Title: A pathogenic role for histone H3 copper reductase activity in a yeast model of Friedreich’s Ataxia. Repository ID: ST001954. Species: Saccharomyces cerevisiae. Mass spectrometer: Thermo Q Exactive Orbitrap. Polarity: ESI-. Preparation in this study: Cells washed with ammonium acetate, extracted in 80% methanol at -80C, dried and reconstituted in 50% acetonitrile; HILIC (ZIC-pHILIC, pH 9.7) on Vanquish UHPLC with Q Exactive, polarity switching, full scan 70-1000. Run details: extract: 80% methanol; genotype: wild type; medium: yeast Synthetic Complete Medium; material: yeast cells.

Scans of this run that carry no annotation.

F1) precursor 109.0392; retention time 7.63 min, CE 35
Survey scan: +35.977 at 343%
1. 50.965 ... 9
2. 67.029 ... 100
3. 68.013 ... 11
4. 80.964 ... 18
5. 83.012 ... 33
6. 87.075 ... 10

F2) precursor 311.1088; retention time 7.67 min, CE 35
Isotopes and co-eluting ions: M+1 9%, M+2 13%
1. 95.024 ... 3
2. 113.034 ... 37
3. 114.018 ... 21
4. 131.045 ... 100

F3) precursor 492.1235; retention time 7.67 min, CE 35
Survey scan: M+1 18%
1. 78.958 ... 100
2. 96.968 ... 35
3. 134.046 ... 9
4. 150.979 ... 5
5. 211.000 ... 6
6. 346.055 ... 32

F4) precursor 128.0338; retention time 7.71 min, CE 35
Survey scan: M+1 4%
1. 82.007 ... 1
2. 82.028 ... 3
3. 84.044 ... 1
4. 128.034 ... 100

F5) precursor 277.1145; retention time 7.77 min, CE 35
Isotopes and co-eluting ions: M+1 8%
1. 70.028 ... 3
2. 95.024 ... 5
3. 111.018 ... 3
4. 113.034 ... 42
5. 114.018 ... 24
6. 125.034 ... 4
7. 127.050 ... 13
8. 128.034 ... 5
9. 131.045 ... 100
10. 145.060 ... 55

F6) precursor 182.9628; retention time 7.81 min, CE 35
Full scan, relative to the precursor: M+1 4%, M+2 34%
1. 68.994 ... 6
2. 78.958 ... 5
3. 96.968 ... 7
4. 112.960 ... 100
5. 112.984 ... 14
6. 139.050 ... 8
7. 151.134 ... 3
8. 182.962 ... 6

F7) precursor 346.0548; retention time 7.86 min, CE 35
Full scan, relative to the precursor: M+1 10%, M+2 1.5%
1. 78.958 ... 100
2. 96.968 ... 35
3. 134.046 ... 15
4. 150.979 ... 5
5. 346.055 ... 4

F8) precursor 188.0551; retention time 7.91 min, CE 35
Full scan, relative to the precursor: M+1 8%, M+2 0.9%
1. 59.012 ... 33
2. 100.039 ... 7
3. 100.075 ... 27
4. 102.055 ... 92
5. 126.055 ... 8
6. 128.034 ... 100
7. 144.065 ... 38
8. 146.044 ... 13
9. 170.044 ... 17
10. 188.055 ... 18

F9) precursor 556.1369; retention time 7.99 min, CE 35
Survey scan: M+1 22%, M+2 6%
1. 74.023 ... 15
2. 128.034 ... 62
3. 143.045 ... 100
4. 160.006 ... 28
5. 177.033 ... 10
6. 179.045 ... 25
7. 210.087 ... 30
8. 254.077 ... 23
9. 272.088 ... 23
10. 306.076 ... 19

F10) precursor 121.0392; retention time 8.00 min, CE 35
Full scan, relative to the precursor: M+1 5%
1. 51.740 ... 3
2. 75.587 ... 4
3. 104.357 ... 5
4. 106.954 ... 5
5. 115.228 ... 5
6. 121.039 ... 100

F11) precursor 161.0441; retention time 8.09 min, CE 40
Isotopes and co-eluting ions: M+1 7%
1. 57.033 ... 59
2. 59.012 ... 25
3. 99.044 ... 100
4. 100.047 ... 4
5. 101.023 ... 36
6. 161.044 ... 14

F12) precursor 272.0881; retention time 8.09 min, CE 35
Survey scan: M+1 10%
1. 58.028 ... 6
2. 74.023 ... 15
3. 86.023 ... 8
4. 87.055 ... 5
5. 99.055 ... 25
6. 128.034 ... 51
7. 143.045 ... 100
8. 146.045 ... 5
9. 179.045 ... 5
10. 210.087 ... 5
